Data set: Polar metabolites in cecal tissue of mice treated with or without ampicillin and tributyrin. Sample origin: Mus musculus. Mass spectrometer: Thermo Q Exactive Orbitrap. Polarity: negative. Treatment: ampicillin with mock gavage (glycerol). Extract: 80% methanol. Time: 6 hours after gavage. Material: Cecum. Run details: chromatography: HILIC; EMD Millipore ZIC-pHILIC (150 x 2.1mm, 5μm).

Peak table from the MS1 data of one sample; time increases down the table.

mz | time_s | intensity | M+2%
112.040 | 1054 | 5.0e4 | -
259.022 | 1056 | 2.5e5 | -
132.030 | 1056 | 1.4e5 | -
175.036 | 1056 | 1.3e5 | -
213.007 | 1056 | 6.0e4 | -
112.052 | 1058 | 3.2e5 | 6
72.996 | 1058 | 1.2e5 | -
116.929 | 1058 | 9.8e4 | -
221.030 | 1058 | 9.1e4 | -
241.060 | 1058 | 4.9e4 | -
217.976 | 1058 | 4.7e4 | -
60.009 | 1060 | 1.2e5 | -
160.976 | 1060 | 4.8e4 | -
61.008 | 1060 | 4.5e4 | -
164.957 | 1062 | 2.2e5 | -
318.094 | 1062 | 3.7e4 | -
60.978 | 1062 | 3.4e4 | -
515.126 | 1062 | 4.2e4 | -
275.089 | 1066 | 1.3e5 | -
203.020 | 1068 | 3.0e5 | -
106.041 | 1068 | 2.1e5 | -
111.009 | 1068 | 1.4e5 | -
188.982 | 1068 | 5.1e4 | -
827.269 | 1068 | 1.8e5 | 11
873.275 | 1068 | 9.1e4 | 10
192.023 | 1070 | 9.1e4 | -
118.999 | 1072 | 1.8e5 | -
243.062 | 1072 | 1.3e5 | -
653.157 | 1072 | 7.8e4 | 11
261.073 | 1074 | 1.3e5 | -
120.994 | 1074 | 8.2e4 | -
313.004 | 1074 | 5.6e4 | -
371.538 | 1074 | 5.4e4 | -
146.961 | 1074 | 4.5e4 | -
291.018 | 1074 | 3.9e4 | -
744.085 | 1074 | 2.9e5 | 7
112.052 | 1076 | 3.0e5 | -
289.068 | 1076 | 2.6e5 | -
170.991 | 1076 | 2.3e5 | -
149.009 | 1076 | 9.1e4 | -
